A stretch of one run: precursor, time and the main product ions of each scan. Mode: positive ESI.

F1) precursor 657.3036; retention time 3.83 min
- [195.0352:2]
- [317.1969:2]
- [430.0890:1]
- [492.9259:2]
- [584.2537:7]
- [597.2817:11]
- [597.4075:17]
- [597.4252:6]
- [615.4114:2]
- [640.1202:9]
- [640.3256:7]
- [657.3027:100]

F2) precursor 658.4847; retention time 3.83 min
- [89.0602:3]
- [133.0661:6]
- [177.0900:55]
- [195.0401:3]
- [415.2499:2]
- [418.9970:2]
- [423.2268:4]
- [459.2609:21]
- [580.4495:6]
- [585.2639:6]
- [598.2260:7]
- [598.4075:9]
- [598.4277:11]
- [617.1702:3]
- [623.0762:4]
- [623.1591:7]
- [623.1701:11]
- [638.1561:4]
- [656.1826:5]
- [658.4797:100]

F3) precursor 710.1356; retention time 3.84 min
- [135.0645:24]
- [197.0775:15]
- [425.2878:4]
- [425.3115:14]
- [462.9989:18]
- [524.9691:8]
- [525.0361:8]
- [537.0154:100]
- [555.0386:9]
- [598.9829:8]
- [599.0041:4]
- [599.0371:33]
- [615.0159:9]
- [615.0592:24]
- [675.0649:21]
- [675.1044:19]
- [693.0981:11]
- [710.1414:57]

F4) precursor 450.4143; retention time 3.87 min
- [59.0625:13]
- [71.0878:4]
- [89.0630:6]
- [133.0868:6]
- [151.0971:17]
- [193.0189:8]
- [195.0360:8]
- [207.0304:8]
- [209.0090:7]
- [209.0503:11]
- [223.0641:15]
- [244.9935:6]
- [266.9993:20]
- [267.0340:5]
- [268.9752:7]
- [281.0519:33]
- [299.0580:10]
- [329.3017:7]
- [341.0537:100]
- [343.0768:5]
- [347.3173:73]
- [383.0684:6]
- [415.3013:9]
- [415.3564:52]
- [433.1540:69]
- [433.2084:6]
- [433.3830:36]
- [450.4129:25]

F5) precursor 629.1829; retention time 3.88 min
- [59.0635:28]
- [161.0961:4]
- [223.0621:6]
- [224.0629:7]
- [232.9810:3]
- [266.9952:12]
- [268.0024:4]
- [268.9931:6]
- [281.0500:9]
- [282.0531:4]
- [298.0848:4]
- [341.0087:3]
- [341.0255:3]
- [342.0190:6]
- [355.0721:27]
- [356.0698:39]
- [371.1030:16]
- [372.1015:43]
- [401.9885:3]
- [430.0983:9]
- [445.1231:3]
- [446.1134:10]
- [508.9540:4]
- [534.0686:5]
- [567.0086:3]
- [567.2237:3]
- [594.1536:5]
- [629.1863:100]

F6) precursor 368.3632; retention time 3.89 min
- [59.0638:100]
- [149.0272:35]
- [161.8433:6]
- [247.9559:15]
- [262.2582:12]
- [264.0198:16]
- [307.9758:25]
- [310.0635:17]
- [310.3115:65]
- [310.3263:8]
- [333.2746:13]
- [351.2394:18]
- [368.3682:63]

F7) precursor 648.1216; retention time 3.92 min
- [73.0490:4]
- [135.0626:34]
- [197.0761:4]
- [400.9823:7]
- [458.9724:8]
- [462.9990:20]
- [475.0019:100]
- [537.0180:91]
- [553.0494:47]
- [613.0812:43]
- [631.1020:7]
- [648.1204:46]

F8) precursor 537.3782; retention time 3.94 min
- [59.0620:7]
- [71.0869:6]
- [75.0293:8]
- [119.0907:8]
- [135.0609:97]
- [147.0650:31]
- [149.0418:6]
- [195.0327:7]
- [201.0424:7]
- [239.0067:18]
- [239.2359:18]
- [281.0421:16]
- [282.0525:40]
- [385.2974:93]
- [388.9788:9]
- [394.9638:19]
- [403.3026:52]
- [414.0913:10]
- [416.9244:30]
- [417.1772:14]
- [430.1047:29]
- [434.9535:10]
- [442.1241:15]
- [476.9563:26]
- [520.1328:38]
- [520.4193:5]
- [520.9990:16]
- [537.3802:100]

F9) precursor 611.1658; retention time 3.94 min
- [73.0463:4]
- [223.0640:28]
- [267.0026:16]
- [268.9789:4]
- [281.0483:11]
- [341.0117:12]
- [341.0291:5]
- [355.0705:100]
- [356.0707:9]
- [371.1016:99]
- [429.0879:13]
- [445.1065:8]
- [486.9495:4]
- [593.1653:12]
- [594.1564:8]
- [611.1648:15]

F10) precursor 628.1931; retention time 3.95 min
- [73.0492:3]
- [207.0328:7]
- [223.0642:39]
- [225.0431:4]
- [241.0747:4]
- [266.9997:21]
- [268.9787:3]
- [281.0518:26]
- [285.0098:7]
- [297.0831:13]
- [299.0619:6]
- [341.0186:24]
- [355.0701:100]
- [359.0285:5]
- [371.1011:88]
- [389.1118:3]
- [429.0886:23]
- [445.1200:36]
- [593.1553:10]
- [611.1655:7]
- [628.1921:32]

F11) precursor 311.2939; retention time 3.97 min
- [57.0736:20]
- [81.0724:22]
- [85.1020:15]
- [95.0848:38]
- [95.0910:16]
- [109.0989:23]
- [123.1213:18]
- [139.1113:13]
- [146.8754:26]
- [148.8871:76]
- [220.1365:24]
- [222.7849:24]
- [222.8892:32]
- [227.1661:24]
- [239.2383:100]
- [250.9942:17]
- [276.1998:27]
- [293.0059:28]
- [294.1812:18]
- [294.2235:9]

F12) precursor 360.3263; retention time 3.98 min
- [57.0758:2]
- [77.0420:2]
- [105.0352:8]
- [105.0711:17]
- [122.0990:7]
- [163.0756:37]
- [179.9983:1]
- [214.9607:1]
- [256.2591:2]
- [256.9611:2]
- [302.0812:1]
- [325.1254:1]
- [342.0175:14]
- [343.0938:2]
- [343.1108:3]
- [343.1504:4]
- [360.3257:100]

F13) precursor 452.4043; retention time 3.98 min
- [133.0887:7]
- [185.1306:4]
- [195.1185:3]
- [239.1493:25]
- [263.2309:4]
- [305.2723:5]
- [347.2845:4]
- [381.3645:4]
- [417.3746:100]
- [435.3798:74]
- [452.4057:16]

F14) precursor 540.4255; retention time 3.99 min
- [89.0593:3]
- [133.0858:6]
- [135.0659:2]
- [149.0984:2]
- [165.0934:10]
- [177.1115:2]
- [189.1016:4]
- [191.1077:22]
- [207.0986:5]
- [209.1071:3]
- [211.0948:14]
- [235.0944:3]
- [235.1056:6]
- [253.1089:26]
- [271.1169:5]
- [283.2585:3]
- [299.0667:2]
- [326.9609:2]
- [327.2017:17]
- [340.3232:5]
- [347.9944:3]
- [421.3330:3]
- [479.9919:6]
- [487.3683:5]
- [505.3834:20]
- [523.3980:54]
- [523.4354:3]
- [540.4318:100]

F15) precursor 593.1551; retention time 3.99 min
- [221.0843:10]
- [266.9986:13]
- [281.0517:10]
- [285.0084:3]
- [299.0641:3]
- [326.9640:8]
- [355.0680:100]
- [371.1050:6]
- [400.9844:9]
- [415.0324:8]
- [575.4660:5]
- [577.1210:4]
- [593.1489:14]

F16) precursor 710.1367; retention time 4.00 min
- [100.1125:5]
- [135.0628:27]
- [197.0786:10]
- [463.0047:5]
- [501.0782:4]
- [525.0103:9]
- [537.0164:100]
- [555.0293:7]
- [599.0352:47]
- [615.0624:40]
- [650.1100:21]
- [650.1472:3]
- [675.0967:15]
- [693.1241:4]
- [710.1405:42]

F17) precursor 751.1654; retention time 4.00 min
- [59.0635:34]
- [139.1263:2]
- [184.0720:8]
- [415.0336:6]
- [416.0305:2]
- [416.0549:6]
- [523.0704:7]
- [568.8411:4]
- [626.8615:11]
- [644.9510:8]
- [688.8528:8]
- [751.1617:100]

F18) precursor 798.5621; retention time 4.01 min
- [184.0735:23]
- [780.5483:100]
- [798.5604:61]

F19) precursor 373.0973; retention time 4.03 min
- [59.0634:13]
- [73.0505:22]
- [252.9660:18]
- [266.9994:5]
- [268.9944:28]
- [269.0142:14]
- [270.9747:9]
- [271.9397:5]
- [271.9537:19]
- [283.0594:10]
- [287.0045:14]
- [289.9486:43]
- [355.0715:16]
- [357.0792:100]
- [373.0960:38]

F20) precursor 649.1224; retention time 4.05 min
- [135.0629:7]
- [136.0655:2]
- [197.0822:2]
- [313.3321:1]
- [459.9670:2]
- [463.9986:5]
- [476.0002:19]
- [526.0240:1]
- [538.0191:20]
- [554.0517:14]
- [555.8495:2]
- [614.0766:11]
- [614.1002:7]
- [632.1033:6]
- [649.1210:100]

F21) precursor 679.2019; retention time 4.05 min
- [69.0472:100]
- [197.0951:4]
- [468.8126:30]
- [619.1694:49]
- [619.3925:69]

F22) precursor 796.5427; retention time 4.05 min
- [184.0739:18]
- [613.4835:6]
- [737.4669:9]
- [778.5328:67]
- [796.5417:100]

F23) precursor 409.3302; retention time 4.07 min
- [71.0874:3]
- [149.0235:100]
- [150.0267:45]
- [167.0348:15]
- [168.0383:6]
- [279.1592:5]
- [280.1630:10]
- [392.2876:51]
- [409.3293:35]

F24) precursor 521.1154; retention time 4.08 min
- [116.9738:5]
- [195.0369:33]
- [207.0328:35]
- [209.0173:5]
- [223.0643:55]
- [225.0412:23]
- [281.0534:100]
- [297.0827:17]
- [299.0656:44]
- [334.8615:9]
- [341.0291:9]
- [342.0078:7]
- [356.8851:6]
- [356.9112:7]
- [356.9418:9]
- [398.8985:7]
- [414.9099:5]
- [414.9300:5]
- [416.9641:20]
- [416.9918:6]
- [417.0370:5]
- [430.0762:16]
- [434.8502:10]
- [440.9872:5]
- [460.9069:19]
- [460.9811:8]
- [503.0913:17]
- [521.1128:23]

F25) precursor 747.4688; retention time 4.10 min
- [163.1122:8]
- [195.0378:4]
- [219.1755:10]
- [391.2863:5]
- [400.1478:4]
- [506.1936:55]
- [562.2531:52]
- [618.3159:100]
- [643.4172:6]
- [674.3780:51]
- [685.3620:4]
- [712.2042:5]
- [730.4364:31]
- [747.4664:53]

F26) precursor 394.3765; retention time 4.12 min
- [57.0730:4]
- [59.0628:17]
- [71.0868:5]
- [89.0624:4]
- [123.0357:4]
- [133.0870:6]
- [149.0242:57]
- [150.0262:85]
- [151.0285:100]
- [152.0318:40]
- [167.0369:9]
- [168.0371:6]
- [169.0389:18]
- [170.0412:10]
- [195.1220:11]
- [232.9855:5]
- [263.1528:4]
- [280.1672:3]
- [281.1683:6]
- [282.1675:8]
- [293.0039:5]
- [377.3260:11]
- [394.3745:14]

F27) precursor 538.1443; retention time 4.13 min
- [207.0328:35]
- [209.0107:4]
- [223.0642:100]
- [225.0432:18]
- [265.0161:5]
- [267.0012:4]
- [281.0508:99]
- [297.0833:29]
- [299.0621:36]
- [326.9713:8]
- [415.0353:9]
- [431.0702:6]
- [503.1080:12]
- [521.1167:37]
- [538.1462:29]

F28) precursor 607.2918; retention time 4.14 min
- [217.0182:45]
- [301.1405:4]
- [413.2654:100]
- [607.2913:44]

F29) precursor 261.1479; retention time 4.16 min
- [71.9515:4]
- [98.9780:100]
- [99.9800:23]
- [140.0030:33]
- [141.0110:28]
- [158.9970:30]
- [159.0333:6]
- [159.9682:9]
- [160.0053:27]
- [160.0423:6]
- [180.9823:16]
- [201.0324:7]
- [201.0554:52]
- [261.1446:8]

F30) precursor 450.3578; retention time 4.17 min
- [59.0635:100]
- [60.0676:10]
- [433.1523:7]

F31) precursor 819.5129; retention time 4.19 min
- [59.0642:13]
- [184.0746:31]
- [185.0744:4]
- [195.0350:13]
- [219.1743:4]
- [429.2156:6]
- [429.2430:100]
- [476.0042:6]
- [636.4578:19]
- [653.3741:5]
- [655.4012:7]
- [695.2281:10]
- [757.4535:8]
- [760.4715:4]
- [760.4949:4]
- [775.3848:10]
- [801.5751:84]
- [819.5228:100]

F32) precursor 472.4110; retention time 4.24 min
- [59.0622:41]
- [195.0362:5]
- [203.1385:3]
- [219.1790:6]
- [278.2092:3]
- [329.9584:7]
- [338.2414:4]
- [338.9790:2]
- [351.2497:2]
- [351.2622:9]
- [352.2593:26]
- [352.2745:5]
- [370.2762:21]
- [371.2670:3]
- [373.3802:3]
- [409.4062:12]
- [412.2798:8]
- [412.2902:2]
- [412.3017:6]
- [413.2664:20]
- [414.2621:12]
- [414.2834:2]
- [437.3561:5]
- [437.4008:12]
- [437.4257:4]
- [455.3255:5]
- [455.4206:4]
- [472.4106:100]

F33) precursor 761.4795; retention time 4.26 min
- [179.1059:3]
- [219.1741:81]
- [632.3369:3]
- [701.3954:7]
- [744.4547:13]
- [761.4838:100]

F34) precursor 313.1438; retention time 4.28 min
- [59.0620:6]
- [91.0563:100]
- [119.0911:7]
- [121.0307:19]
- [149.0249:94]
- [205.0848:30]
- [239.0754:4]
- [252.9062:4]
- [252.9998:8]
- [296.1889:5]
- [313.1473:34]

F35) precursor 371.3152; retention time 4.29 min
- [55.0573:3]
- [57.0732:7]
- [59.0634:19]
- [71.0872:7]
- [83.0502:4]
- [101.0612:26]
- [111.0456:26]
- [116.9692:36]
- [129.0552:100]
- [134.9791:9]
- [147.0661:19]
- [159.0182:4]
- [184.8587:4]
- [195.0366:83]
- [232.9825:5]
- [241.1796:20]
- [259.1923:26]
- [268.9510:6]
- [293.0069:6]
- [311.0036:8]
- [329.0099:19]
- [353.0435:6]
- [354.2341:4]
- [371.3129:57]

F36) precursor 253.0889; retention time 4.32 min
- [59.0636:37]
- [114.9533:3]
- [116.9689:78]
- [134.9792:6]
- [195.0367:100]
- [253.0903:10]

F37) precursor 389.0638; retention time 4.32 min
- [116.9688:29]
- [134.9781:4]
- [195.0362:100]
- [371.0558:22]
- [389.0668:8]

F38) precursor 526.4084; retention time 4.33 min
- [89.0603:3]
- [133.0656:8]
- [133.0824:4]
- [177.0911:89]
- [327.1790:15]
- [327.2001:13]
- [343.0377:3]
- [526.4131:100]

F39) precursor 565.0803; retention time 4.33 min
- [116.9695:5]
- [195.0357:31]
- [268.9484:6]
- [310.9940:6]
- [329.0062:21]
- [353.0478:3]
- [371.0547:100]
- [565.0750:6]

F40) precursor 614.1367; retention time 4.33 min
- [207.0417:6]
- [223.0617:10]
- [225.0383:5]
- [281.0540:26]
- [326.9653:18]
- [341.0182:36]
- [341.0501:4]
- [355.0647:10]
- [357.0523:29]
- [359.9948:6]
- [399.0003:6]
- [400.9886:45]
- [415.0367:33]
- [431.0637:29]
- [474.9989:31]
- [475.0173:20]
- [475.0455:4]
- [489.0462:16]
- [489.0746:9]
- [505.0839:12]
- [554.2354:7]
- [555.1561:7]
- [563.0449:7]
- [563.0794:46]
- [579.1047:100]
- [597.1102:15]
- [597.1323:33]

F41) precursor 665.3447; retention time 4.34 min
- [59.0607:11]
- [59.0765:2]
- [119.0849:25]
- [133.0639:26]
- [195.0317:4]
- [208.1254:6]
- [221.1521:3]
- [235.1441:1]
- [237.1645:48]
- [279.1171:3]
- [279.1324:5]
- [402.9760:8]
- [403.9773:6]
- [411.1817:18]
- [411.1910:4]
- [431.0799:4]
- [441.1871:3]
- [529.2053:15]
- [530.1586:2]
- [545.2696:2]
- [545.2919:16]
- [605.4141:5]
- [607.2960:2]
- [665.3455:100]

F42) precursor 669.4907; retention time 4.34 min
- [59.0630:2]
- [195.0401:1]
- [486.4252:19]
- [610.4177:28]
- [669.4897:100]

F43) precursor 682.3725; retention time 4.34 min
- [119.0864:22]
- [133.0658:23]
- [235.1451:7]
- [237.1682:14]
- [263.1229:5]
- [307.1197:15]
- [397.1972:10]
- [411.1691:9]
- [411.1844:6]
- [429.1915:4]
- [441.1915:21]
- [501.1564:4]
- [531.2747:12]
- [545.2414:15]
- [587.0128:5]
- [589.1689:5]
- [641.2748:90]
- [663.2268:5]
- [665.3415:100]
- [682.3720:7]

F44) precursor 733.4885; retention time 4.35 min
- [59.0596:9]
- [107.0484:5]
- [119.0837:3]
- [163.1098:3]
- [184.0692:7]
- [217.0192:6]
- [219.1796:17]
- [279.0959:8]
- [395.0661:20]
- [400.9924:10]
- [416.0336:8]
- [492.2102:83]
- [492.2380:6]
- [548.2787:76]
- [604.3320:64]
- [604.3508:25]
- [611.3929:9]
- [615.1807:40]
- [627.2873:13]
- [660.4049:35]
- [669.4985:3]
- [670.4893:29]
- [673.1552:3]
- [673.2377:14]
- [689.2147:3]
- [733.4780:100]

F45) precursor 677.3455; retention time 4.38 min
- [59.0631:12]
- [558.1716:4]
- [616.1722:12]
- [617.1771:100]
- [617.4406:5]
- [677.3442:87]

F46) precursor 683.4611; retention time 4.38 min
- [59.0624:15]
- [119.0849:12]
- [120.0902:8]
- [133.0651:11]
- [195.0367:11]
- [235.1518:4]
- [237.1660:8]
- [238.1680:6]
- [280.1238:8]
- [307.1157:9]
- [308.1337:7]
- [411.1898:7]
- [412.1759:5]
- [414.2117:6]
- [441.1859:5]
- [442.1881:7]
- [532.2697:13]
- [546.2523:12]
- [621.4108:10]
- [623.3203:7]
- [625.4169:4]
- [641.2731:4]
- [642.2751:28]
- [648.1337:4]
- [648.1526:5]
- [664.1935:4]
- [666.3490:78]
- [683.4612:100]

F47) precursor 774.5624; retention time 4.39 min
- [184.0733:25]
- [756.5502:100]
- [774.5599:55]

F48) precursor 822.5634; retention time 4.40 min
- [184.0728:23]
- [804.5476:100]
- [822.5565:81]

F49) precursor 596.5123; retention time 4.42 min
- [97.1068:4]
- [133.0865:4]
- [147.1160:4]
- [177.1112:3]
- [207.1024:7]
- [209.1591:6]
- [245.2228:6]
- [263.2375:8]
- [281.2504:5]
- [405.3785:5]
- [477.3933:26]
- [515.4820:27]
- [525.4692:24]
- [533.4810:4]
- [543.4784:37]
- [561.4510:7]
- [561.4888:100]
- [579.4619:4]
- [579.4933:45]
- [596.5086:50]

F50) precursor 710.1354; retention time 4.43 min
- [135.0627:33]
- [197.0771:27]
- [215.0900:7]
- [400.9845:4]
- [446.9648:5]
- [462.9945:20]
- [464.9801:12]
- [520.9943:3]
- [525.0145:26]
- [537.0210:55]
- [587.0358:6]
- [599.0344:100]
- [603.0524:11]
- [615.0630:41]
- [615.0928:5]
- [650.1241:4]
- [661.0481:12]
- [675.1005:51]
- [693.1093:70]
- [710.1382:63]

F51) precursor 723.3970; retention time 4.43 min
- [59.0631:7]
- [135.0615:4]
- [175.1277:1]
- [217.0235:2]
- [460.9491:15]
- [460.9703:3]
- [461.9353:5]
- [461.9500:14]
- [461.9836:3]
- [476.0228:2]
- [537.0162:2]
- [549.0267:7]
- [550.0283:33]
- [612.0434:9]
- [628.0439:4]
- [628.0702:4]
- [723.3966:100]

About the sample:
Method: positive ion mode
Run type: pooled QC
Study: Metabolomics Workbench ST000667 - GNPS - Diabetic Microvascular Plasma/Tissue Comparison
